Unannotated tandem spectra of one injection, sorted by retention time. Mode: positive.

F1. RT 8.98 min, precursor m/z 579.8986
mz,height
559.3731,29
450.8323,10
240.9239,15
203.1327,16
87.0462,100

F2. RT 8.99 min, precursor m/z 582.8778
mz,height
582.8817,100
559.8779,10
559.3748,11
330.8949,6
145.0874,7
87.0456,31

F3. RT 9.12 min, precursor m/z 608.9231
mz,height
588.4003,20
417.2542,19
87.0467,100

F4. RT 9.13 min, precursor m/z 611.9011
mz,height
611.9046,100
591.3785,4
589.3991,4
588.8928,6
588.3986,12
417.2533,4
203.1338,9
200.9585,5
145.0894,4
87.0470,30

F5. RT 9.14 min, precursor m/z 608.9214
mz,height
607.3002,31
605.3931,13
588.9011,20
588.4008,28
240.9216,13
233.1811,14
200.9538,14
175.1438,12
88.0487,29
87.0456,100

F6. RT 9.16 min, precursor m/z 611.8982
mz,height
611.9016,100
589.3894,5
588.3959,13
559.3832,3
475.2956,4
417.2557,4
399.2451,3
311.3007,3
87.0469,27

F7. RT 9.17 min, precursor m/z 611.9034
mz,height
611.9013,100
589.3945,5
588.8950,7
588.3994,7
417.2541,6
203.1321,5
88.0495,5
87.0464,40

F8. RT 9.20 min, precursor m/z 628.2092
mz,height
429.0999,15
373.0953,7
372.1113,10
371.1077,26
361.0332,7
360.0339,13
359.0349,29
357.0773,19
356.0790,36
355.0771,100
301.0628,9
300.0680,23
299.0679,52
297.0907,14
286.0172,10
285.0153,41
281.0598,16
225.0485,26
224.0702,11
223.0690,72
167.0595,8
73.0490,9

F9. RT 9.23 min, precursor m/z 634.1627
mz,height
634.1613,100
374.1118,9
373.1065,6
372.1038,7
360.0410,6
358.0793,21
357.0739,19
356.0782,14
355.0811,6
302.0709,7
301.0639,18
300.0677,12
299.0692,7
289.0180,6
287.0140,12
286.0170,6
226.9557,22
225.0667,6
224.0696,8
223.0691,12
158.9679,13
73.0483,8

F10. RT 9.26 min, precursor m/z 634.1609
mz,height
634.1630,100
632.4199,10
631.4161,9
432.0938,9
374.1013,15
362.0361,14
359.0763,14
358.0701,23
357.0750,32
356.0739,11
302.0673,15
301.0726,11
300.0746,14
299.0692,14
226.9566,32
225.0659,12
87.0456,31

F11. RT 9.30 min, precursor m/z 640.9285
mz,height
640.9250,100
617.9221,5
617.4227,9
417.2486,3
341.2061,5
203.1341,5
145.0910,3
87.0460,29

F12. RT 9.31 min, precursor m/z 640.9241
mz,height
640.9257,100
639.4080,2
618.4210,2
617.9132,3
617.4208,8
591.3878,2
533.3395,3
515.3290,2
417.2574,5
203.1324,4
145.0910,2
87.0468,28

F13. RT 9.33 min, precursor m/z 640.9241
mz,height
640.9243,100
639.4111,3
617.9232,9
617.4194,11
515.3314,3
438.8377,3
417.2538,4
390.8690,4
341.2072,6
261.1715,4
203.1322,7
145.0862,3
133.0918,3
90.9870,3
87.0460,34

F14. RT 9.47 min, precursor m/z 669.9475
mz,height
669.9482,100
649.4216,2
646.9490,4
646.4505,6
475.2985,3
457.3002,2
417.2570,3
359.2069,2
341.2039,4
261.1755,3
255.1653,3
226.9612,2
203.1319,8
157.1279,2
88.0493,5
87.0463,24

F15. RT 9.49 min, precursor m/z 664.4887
mz,height
661.4623,5
646.4391,9
533.3501,5
475.3031,6
457.2923,6
417.2564,5
399.2404,5
341.1999,9
261.1771,10
233.1811,8
203.1311,16
175.1370,9
157.1263,5
145.0911,8
117.0942,14
99.0820,6
87.0460,100

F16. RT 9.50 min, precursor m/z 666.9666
mz,height
649.4390,7
647.4440,10
646.9391,16
646.4477,18
533.3362,5
515.3361,5
475.2988,10
457.2899,5
417.2519,8
399.2388,4
359.2172,5
341.2034,8
261.1787,8
233.1838,5
203.1332,15
200.1292,5
175.1391,7
145.0912,9
117.0929,8
99.0824,4
87.0465,100
81.0336,4

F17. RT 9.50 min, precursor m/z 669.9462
mz,height
669.9487,100
649.4201,2
646.9508,5
646.4474,11
631.4071,2
617.4164,2
533.3356,3
475.2917,3
417.2572,4
399.2409,3
341.2025,3
203.1310,5
200.1269,2
88.0492,3
87.0466,30

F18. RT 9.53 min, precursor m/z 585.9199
mz,height
583.3875,42
582.8837,100
582.3806,65
400.8542,37
226.9564,34
184.8934,45
157.1272,78

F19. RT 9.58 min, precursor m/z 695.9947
mz,height
675.4591,19
380.2578,17
203.1320,46
158.9714,23
87.0469,100

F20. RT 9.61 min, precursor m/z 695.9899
mz,height
693.4852,5
676.4827,5
675.9689,13
675.4692,15
399.2395,5
341.2024,6
261.1829,5
233.1855,7
229.1479,5
226.9584,8
203.1348,16
200.1259,7
175.1378,9
157.1278,5
145.0906,7
117.0934,11
88.0498,5
87.0459,100

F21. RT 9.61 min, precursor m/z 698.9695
mz,height
698.9696,100
675.9627,5
675.4659,8
475.3019,4
399.2381,2
341.1985,4
261.1813,2
226.9552,4
203.1322,9
158.9689,3
145.0910,4
117.0950,2
87.0465,28

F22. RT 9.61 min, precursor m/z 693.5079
mz,height
691.4804,29
690.4683,9
675.4622,17
533.3417,10
444.7769,10
341.2082,8
261.1773,8
233.1843,9
226.9585,7
216.9276,9
203.1342,31
200.1269,10
175.1379,10
145.0897,14
117.0948,14
108.0846,8
99.0835,7
89.0539,7
88.0503,12
87.0466,100
81.0376,7

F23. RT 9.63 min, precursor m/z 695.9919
mz,height
693.4641,4
675.9647,16
675.4661,15
649.4305,6
591.3802,4
533.3528,6
475.3037,4
417.2588,9
359.2164,4
341.2050,5
319.2199,6
261.1758,12
233.1813,5
226.9565,6
203.1331,24
200.1272,7
175.1388,8
157.1253,6
145.0889,7
117.0930,10
88.0505,5
87.0464,100

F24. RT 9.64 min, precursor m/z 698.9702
mz,height
698.9703,100
676.4696,3
675.9688,6
675.4635,7
649.4234,2
591.3833,2
573.3780,2
533.3454,3
475.3044,2
417.2600,3
359.2112,1
341.2062,2
261.1768,2
255.1611,2
226.9583,3
203.1330,10
200.1261,2
197.1173,2
145.0917,2
117.0947,2
90.9811,1
87.0464,31

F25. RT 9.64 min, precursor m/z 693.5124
mz,height
691.4660,17
690.4644,7
675.4581,5
649.4170,6
591.3801,5
475.2975,6
429.2961,5
417.2573,11
399.2397,8
341.2094,5
262.1775,5
261.1760,11
229.1551,5
226.9556,10
203.1335,16
200.1277,10
175.1372,12
158.9630,5
145.0880,9
117.0958,14
88.0491,5
87.0466,100

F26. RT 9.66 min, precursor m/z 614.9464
mz,height
612.9043,21
612.4033,53
611.9014,100
611.4071,45
594.9228,26
594.4147,36
362.8350,22
157.1281,44
117.0949,27
87.0466,25

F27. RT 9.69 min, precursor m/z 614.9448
mz,height
613.3508,24
612.4070,79
611.9014,100
611.4035,48
594.9239,31
594.4272,66
588.8976,24
371.2513,24
255.1627,24
157.1280,83
117.0917,25
115.0777,23
99.0826,62

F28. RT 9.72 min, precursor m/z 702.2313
mz,height
699.9749,19
699.4740,72
698.9702,100
698.4694,43
675.9705,9
429.0988,18
371.1129,24
361.0349,8
360.0359,11
359.0386,24
357.0761,10
356.0767,28
355.0808,66
341.0282,10
300.0691,12
299.0694,40
297.0866,8
286.0239,8
285.0169,23
226.9561,12
225.0499,16
223.0709,27

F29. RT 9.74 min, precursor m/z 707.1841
mz,height
707.1839,100
705.4708,16
704.4844,8
373.1030,10
372.1102,6
361.0312,9
360.0349,6
359.0426,13
358.0764,7
357.0767,18
356.0766,18
355.0801,14
301.0632,7
300.0699,7
299.0677,10
297.0893,5
225.0473,8
224.0682,6
223.0707,15
184.0809,6
158.9719,5
149.0494,5

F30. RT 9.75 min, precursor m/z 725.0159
mz,height
704.4904,10
650.4487,8
649.4282,11
417.2538,12
261.1777,15
226.9575,12
203.1320,34
200.1283,11
175.1369,13
117.0933,12
88.0502,9
87.0467,100

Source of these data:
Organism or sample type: Mus musculus
Mass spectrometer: maXis
Preparation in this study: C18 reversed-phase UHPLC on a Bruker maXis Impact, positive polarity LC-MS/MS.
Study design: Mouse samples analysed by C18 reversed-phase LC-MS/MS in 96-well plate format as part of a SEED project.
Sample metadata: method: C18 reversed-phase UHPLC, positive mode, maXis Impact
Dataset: SEED - select analysis files
